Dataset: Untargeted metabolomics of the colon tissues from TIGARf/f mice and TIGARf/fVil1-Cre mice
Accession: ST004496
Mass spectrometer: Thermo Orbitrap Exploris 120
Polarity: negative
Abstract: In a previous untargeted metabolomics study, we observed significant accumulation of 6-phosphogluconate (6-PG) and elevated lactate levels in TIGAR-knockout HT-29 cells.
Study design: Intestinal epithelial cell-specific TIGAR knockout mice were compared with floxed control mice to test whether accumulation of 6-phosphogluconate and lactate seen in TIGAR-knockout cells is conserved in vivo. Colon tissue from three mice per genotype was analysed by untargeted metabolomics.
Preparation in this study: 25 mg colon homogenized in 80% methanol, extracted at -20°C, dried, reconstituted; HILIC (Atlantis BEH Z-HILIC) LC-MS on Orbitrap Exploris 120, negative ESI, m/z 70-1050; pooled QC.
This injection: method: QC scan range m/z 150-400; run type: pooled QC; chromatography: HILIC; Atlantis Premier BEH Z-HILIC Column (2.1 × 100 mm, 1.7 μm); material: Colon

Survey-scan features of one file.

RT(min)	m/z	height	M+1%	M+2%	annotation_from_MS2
3.51	150.887	4.5e5	-	-
3.51	208.845	4.5e5	-	-
3.51	178.859	3.2e5	-	-
3.51	212.839	3.1e5	-	-
3.51	241.001	2.7e5	-	-
3.51	202.079	2.7e5	10	-
3.51	312.908	2.2e5	22	46
3.51	306.076	1.9e5	-	-
3.51	275.935	1.5e5	-	-
3.51	191.020	1.4e5	-	-
3.51	159.905	1.4e5	-	-
3.51	154.881	1.3e5	-	-
3.51	161.022	1.2e5	-	-
3.51	160.038	1.2e5	-	-	C5H2N7-
3.51	219.845	1.0e5	-	-
3.51	284.775	9.2e4	-	-
3.51	257.819	8.7e4	-	-
3.51	192.911	8.3e4	-	-
3.51	180.856	7.4e4	-	-
3.51	339.199	7.3e4	24	-
3.51	179.856	7.3e4	-	-
3.51	240.005	7.0e4	-	-
3.51	159.939	6.9e4	-	-
3.51	181.857	6.5e4	-	-
3.51	335.080	6.0e4	-	-
3.51	239.077	5.9e4	-	-
3.51	286.772	5.9e4	-	-
3.51	278.928	5.7e4	-	-
3.51	237.916	5.6e4	-	-
3.51	274.792	5.5e4	-	-
3.51	311.912	5.5e4	-	-
3.51	280.937	5.1e4	-	-
3.51	239.913	4.9e4	-	-
3.51	158.847	4.6e4	-	-
3.51	262.784	4.5e4	-	-
3.51	204.800	4.2e4	-	-
3.51	234.931	4.0e4	-	-
3.51	282.957	4.0e4	-	-
3.51	324.762	3.8e4	-	-
3.51	375.111	3.5e4	-	-
3.51	244.961	3.4e4	-	-
3.51	299.972	3.3e4	-	-
3.51	161.936	3.3e4	-	-
3.51	252.845	3.2e4	-	-
3.51	259.816	3.0e4	-	-
3.51	170.911	2.9e4	-	-
3.52	165.837	6.8e6	-	-
3.52	167.834	2.3e6	-	-
3.52	194.906	1.4e6	-	-
3.52	198.954	1.4e6	-	-
3.52	168.832	1.2e6	-	-
3.52	155.911	6.7e5	18	92
3.52	270.798	6.4e5	-	-
3.52	210.842	5.6e5	-	-
3.52	152.884	4.3e5	-	-
3.52	197.958	3.8e5	-	-
3.52	174.861	3.3e5	-	-
3.52	177.860	3.1e5	-	-
3.52	160.936	2.8e5	-	-
3.52	176.859	2.4e5	-	-
3.52	195.906	2.3e5	7	-
3.52	169.832	2.3e5	-	-
3.52	166.984	2.2e5	-	-
3.52	272.795	2.1e5	-	-
3.52	238.913	2.1e5	-	-
3.52	202.803	1.8e5	-	-
3.52	170.829	1.8e5	-	-
3.52	179.861	1.7e5	-	-
3.52	222.991	1.7e5	-	-
3.52	199.954	1.7e5	14	-
3.52	257.925	1.4e5	-	-
3.52	300.968	1.1e5	19	14
3.52	255.822	1.1e5	-	-
3.52	200.951	1.1e5	-	-
3.52	154.947	1.0e5	-	-
3.52	272.883	9.8e4	-	-
3.52	294.993	9.3e4	-	-
3.52	265.038	9.1e4	-	-
3.52	176.895	9.0e4	-	-
3.52	201.071	8.9e4	23	25
3.52	196.903	8.0e4	-	-
3.52	275.054	7.9e4	-	-
3.52	234.802	7.7e4	-	-
3.52	221.842	7.6e4	-	-
3.52	172.830	7.5e4	-	-
3.52	302.928	7.4e4	-	-
3.52	302.055	7.3e4	-	-
3.52	278.975	7.0e4	-	-
3.52	326.759	7.0e4	-	-
3.52	325.184	6.9e4	-	-
3.52	159.845	6.6e4	-	-
3.52	231.803	5.9e4	-	-
3.52	282.777	5.6e4	-	-
3.52	328.757	5.2e4	-	-
3.52	221.994	4.7e4	-	-
3.52	340.926	4.5e4	-	-
3.52	173.953	4.3e4	-	-
3.52	311.169	4.3e4	-	-
3.52	250.843	4.3e4	-	-
3.52	170.997	4.2e4	-	-
3.52	354.875	4.0e4	-	-
3.52	275.981	3.9e4	-	-
3.52	173.886	3.5e4	-	-
3.52	249.845	3.4e4	-	-
3.52	264.781	3.4e4	-	-
3.52	156.872	3.2e4	-	-
3.52	220.971	3.0e4	-	-
3.52	258.921	5.0e5	-	-
3.52	183.931	3.3e5	-	-
3.52	203.087	2.3e5	-	-
3.52	186.925	1.3e5	-	-
3.52	185.928	1.2e5	-	-
3.52	259.920	8.8e4	-	-
3.52	172.842	8.0e4	-	-
3.52	256.836	7.5e4	-	-
3.52	291.091	6.4e4	-	-
3.52	260.918	6.3e4	-	-
3.52	252.838	6.2e4	-	-
3.52	240.871	5.7e4	-	-
3.52	254.836	5.6e4	-	-
3.52	154.869	5.4e4	-	-
3.52	228.804	5.3e4	-	-
3.52	237.871	5.3e4	-	-
3.52	157.863	4.8e4	-	-
3.52	312.855	3.3e4	-	-
3.52	187.885	3.3e4	-	-
3.52	260.819	3.3e4	-	-
3.52	234.872	3.1e4	-	-
3.54	171.885	7.2e4	-	-
3.54	295.820	6.8e4	-	-
3.54	293.823	4.7e4	-	-
3.54	292.845	3.7e4	-	-
3.54	235.864	3.0e4	-	-
3.54	204.924	2.9e4	-	-
3.55	256.934	5.4e4	-	-
3.55	258.931	3.4e4	-	-
3.56	280.979	1.1e5	8	35
3.56	198.976	6.3e4	5	32
3.56	362.981	4.0e4	11	34
3.56	211.883	3.3e4	-	-
3.58	299.006	4.0e4	-	-
3.61	154.947	1.2e5	-	-
3.62	223.020	3.3e5	6	-
3.63	225.995	9.1e4	-	-
3.63	307.998	3.3e4	-	-
3.64	305.023	3.6e5	9	-
3.64	387.026	1.8e5	13	3
3.70	263.013	3.4e4	7	-
3.72	287.052	8.7e4	11	-
3.72	256.961	3.9e4	-	-
3.75	156.991	1.3e6	5	7
3.75	221.031	6.4e5	-	-
3.75	238.994	2.3e5	7	8
3.75	235.974	1.8e5	5	-
3.75	254.968	1.3e5	7	-
3.75	298.130	1.2e5	14	-
3.75	159.965	6.9e4	-	-
3.75	266.089	6.3e4	-	-
3.75	178.984	5.9e4	-	-
3.75	222.030	5.6e4	-	-
3.75	287.994	5.5e4	15	-
3.75	181.072	4.9e4	-	-
3.75	291.091	4.6e4	12	-
3.75	192.955	3.7e4	-	-
3.75	341.054	3.4e4	-	-
3.75	235.121	3.3e4	-	-
3.76	294.960	4.6e4	8	-
3.78	162.940	3.7e4	-	-
3.78	278.929	3.4e4	-	-
3.79	278.987	3.7e4	-	-
3.79	154.947	2.4e5	-	-
3.79	172.958	1.7e5	-	-
3.79	196.994	9.8e4	-	-
3.79	232.925	9.3e4	-	-
3.79	256.961	4.1e4	-	-
3.86	263.013	4.0e4	-	-
3.92	280.978	7.9e4	-	-
3.97	225.995	8.4e4	6	-
3.97	387.026	1.6e5	13	3
3.97	198.976	4.3e4	-	-
3.98	305.023	3.1e5	10	-
3.98	307.998	3.0e4	-	-
3.99	167.021	9.2e5	6	1
3.99	251.999	6.6e4	6	-
4.00	211.883	3.3e4	-	-
4.01	194.906	1.8e5	-	-
4.02	206.010	4.1e5	4	5
4.02	181.966	1.2e5	-	-
4.02	224.803	5.1e4	-	-
4.02	183.963	4.3e4	-	-
4.02	288.014	4.2e4	-	-
4.02	370.016	4.0e4	-	-
4.02	226.801	3.5e4	-	-
4.03	208.985	4.6e6	2	5
4.03	353.006	3.7e4	-	-
4.03	197.155	3.5e4	15	-
4.04	245.012	8.2e4	10	-
4.04	281.997	3.5e4	-	-
4.05	271.004	5.7e6	4	9
4.05	286.978	1.9e5	4	13
4.05	205.922	1.6e5	-	-
4.05	249.022	1.4e5	-	-
4.05	272.883	8.2e4	-	-
4.05	161.914	7.6e4	-	-
4.05	223.932	6.6e4	-	-
4.05	298.129	6.0e4	16	-
4.05	210.989	5.5e4	-	-
4.05	209.983	3.4e4	-	-
4.06	277.059	8.0e5	6	5
4.06	235.037	8.3e4	-	-
4.06	208.995	3.2e4	-	-
4.06	224.959	3.1e4	-	-
4.07	215.040	3.7e5	5	-
4.07	283.114	3.5e5	7	-
4.07	173.018	1.6e5	-	-
4.07	241.092	7.7e4	-	-
4.07	197.029	6.2e4	-	-
4.08	212.065	3.5e5	6	-
4.08	170.043	1.0e5	6	-
4.08	188.021	7.2e4	-	-
4.08	376.071	4.0e4	-	-
4.08	152.044	3.5e4	-	-
4.08	294.068	3.4e4	-	-
4.08	234.047	3.1e4	-	-
4.16	280.978	7.2e4	-	-
4.17	198.975	4.1e4	6	37
4.20	211.883	3.3e4	-	-
4.22	160.935	5.9e4	-	-
4.23	158.939	8.3e4	-	-
4.25	190.016	1.3e5	-	-
4.25	298.130	8.3e4	12	-
4.25	192.990	5.1e4	-	-
4.25	345.015	3.2e4	-	-
4.25	305.023	4.7e6	9	2
4.25	223.020	3.9e6	6	1
4.25	387.025	2.4e6	11	3
4.25	221.031	3.7e5	-	-
4.25	225.994	1.8e5	-	-
4.25	196.994	1.3e5	-	-
4.25	291.007	9.8e4	8	-
4.25	203.028	8.9e4	-	-
4.25	307.998	7.5e4	8	-
4.25	390.000	7.3e4	9	-
4.25	341.108	6.7e4	-	-
4.25	178.984	6.2e4	-	-
4.25	209.004	6.2e4	7	-
4.25	291.091	5.1e4	14	-
4.25	203.087	5.0e4	-	-
4.25	373.010	4.7e4	-	-
4.25	200.054	4.7e4	-	-
4.25	166.984	3.8e4	-	-
4.25	222.030	3.2e4	26	-
4.27	256.961	3.8e4	-	-
4.28	154.947	2.1e5	-	-
4.28	172.958	1.4e5	-	-
4.28	232.925	9.6e4	-	-
4.29	160.935	4.0e4	-	-
4.38	321.083	3.8e4	13	-
4.45	211.883	3.3e4	-	-
4.48	226.801	3.7e4	-	-
4.49	245.043	1.4e5	6	-
4.49	224.803	5.2e4	-	-
4.49	156.028	4.3e4	-	-
4.50	175.025	2.5e6	7	1	C6H7O6-
4.50	260.002	4.4e4	-	-
4.50	290.945	3.4e4	17	-
4.50	361.012	3.2e4	-	-
4.53	230.039	3.9e5	6	1
4.53	227.065	2.6e5	9	-
4.53	167.044	9.2e4	7	-
4.53	249.047	6.1e4	7	-
4.53	313.113	5.5e4	10	-
4.53	203.020	5.4e4	7	34
4.53	331.050	3.7e4	11	-
4.53	391.070	3.4e4	14	-
4.57	325.114	4.2e4	-	-
4.63	242.080	4.8e6	8	1
4.63	316.117	1.2e6	12	2
4.63	171.006	3.9e5	4	1	C3H8O6P-
4.63	152.996	2.7e5	4	-	C3H6O5P-
4.63	319.091	1.5e5	9	-
4.63	234.999	1.3e5	6	-
4.63	299.101	9.8e4	9	-
4.63	253.009	9.5e4	5	-
4.63	197.022	8.1e4	7	-	C5H10O6P-
4.63	274.991	7.3e4	8	-
4.63	237.973	6.5e4	-	-
4.63	168.043	5.9e4	-	-
4.63	398.119	5.4e4	12	-
4.63	356.994	4.6e4	-	-
4.63	185.022	4.3e4	-	-
4.63	399.004	3.6e4	-	-
4.63	255.984	3.1e4	-	-
4.63	195.051	3.0e4	-	-
4.64	217.003	8.4e5	7	-
4.69	189.013	5.2e4	-	-
4.70	186.038	3.2e4	-	-
4.72	160.038	4.0e4	-	-
4.72	308.099	9.2e4	13	-
4.73	179.056	4.4e6	7	1
4.73	161.046	8.2e5	7	1
4.73	239.077	1.7e5	11	-
4.73	278.981	7.9e4	11	-
4.73	215.033	7.2e4	7	28
4.73	159.030	6.4e4	7	14
4.73	174.992	5.1e4	-	-
4.73	177.040	4.2e4	-	-
4.79	299.006	7.6e4	-	-
4.89	263.012	3.5e4	10	-
4.92	219.978	5.7e4	-	-
4.99	154.947	1.0e5	-	-
5.05	214.049	1.5e6	5	1
5.05	299.026	1.7e5	6	2
5.05	296.052	1.6e5	6	-
5.05	152.996	4.1e4	-	-
5.05	378.054	4.0e4	-	-
5.05	272.007	3.8e4	-	-
5.07	288.120	4.0e4	10	-
5.13	154.947	1.1e5	-	-
5.20	306.077	4.1e5	11	4
5.20	328.058	1.3e5	10	4
5.20	346.055	1.2e5	11	-
5.20	350.040	4.8e4	12	11
5.23	296.973	5.7e4	7	-
5.25	318.076	5.1e4	13	-
5.31	332.034	1.7e5	10	3
5.31	266.005	5.1e4	-	-
5.31	307.989	3.3e4	-	-
5.32	231.023	1.6e6	6	1
5.32	168.028	1.0e6	5	1
5.32	359.044	7.0e5	12	2
5.32	250.031	6.9e5	8	2
5.32	315.081	6.2e5	12	2
5.32	337.063	5.0e5	10	-
5.32	253.005	2.7e5	7	-
5.32	213.013	1.2e5	-	-
5.32	375.018	1.2e5	11	-
5.32	225.986	8.8e4	5	32
5.32	183.971	5.4e4	-	-
5.32	244.014	5.2e4	-	-
5.32	236.953	4.1e4	-	-
5.32	353.038	4.0e4	-	-
5.32	326.017	3.2e4	-	-
5.33	273.038	1.7e6	8	2
5.33	358.015	1.1e5	-	-
5.33	335.009	7.2e4	11	-
5.33	355.041	4.6e4	-	-
5.35	345.028	5.0e4	-	-
5.37	236.015	2.1e5	7	1
5.37	154.012	1.1e5	5	-
5.37	318.018	7.9e4	8	-
5.37	238.990	7.2e4	-	-
5.37	211.971	3.5e4	-	-
5.37	320.993	3.2e4	-	-
5.40	323.029	1.2e5	10	-
5.46	188.056	5.9e4	-	-	C7H10NO5-
5.46	247.971	3.9e4	-	-
5.48	160.062	3.4e4	-	-
5.49	174.041	2.0e5	7	-
5.49	280.978	4.5e4	-	-
5.53	171.006	2.7e5	3	1
5.53	356.994	7.7e4	9	-
5.53	274.991	6.5e4	5	-
5.53	221.004	4.7e4	-	-
5.55	347.039	5.2e5	11	2
5.55	369.021	1.1e5	11	-
5.59	154.947	1.3e5	-	-
5.59	300.049	5.5e4	12	-
5.60	223.020	2.5e5	-	-
5.62	239.962	5.4e4	-	-
5.63	305.023	2.6e5	-	-
5.63	387.025	1.5e5	11	-
5.65	333.059	1.7e5	10	-
5.69	243.027	1.5e6	7	1
5.69	325.031	1.6e5	11	-
5.69	328.005	8.9e4	-	-
5.69	256.981	3.3e4	-	-
5.72	229.012	3.2e4	-	-
5.73	238.910	7.2e4	-	-
5.73	198.918	6.0e4	-	-
5.73	181.947	5.1e4	-	-
5.73	298.932	4.4e4	-	-
5.73	276.941	3.4e4	-	-
5.73	358.869	3.2e4	-	-
5.73	174.947	3.2e4	-	-
5.74	282.958	4.3e5	5	2
5.74	200.955	1.9e5	3	-
5.74	364.960	1.9e5	7	3
5.74	260.892	1.4e5	-	-
5.74	285.932	1.0e5	-	-
5.74	342.895	1.0e5	-	-
5.74	178.973	7.9e4	-	-
5.74	367.935	7.0e4	5	-
5.74	258.913	5.4e4	-	-
5.74	216.928	3.9e4	-	-
5.74	305.877	3.9e4	-	-
5.74	345.869	3.7e4	-	-
5.74	318.877	3.7e4	-	-
5.74	340.858	3.2e4	-	-
5.78	241.012	7.1e4	6	-
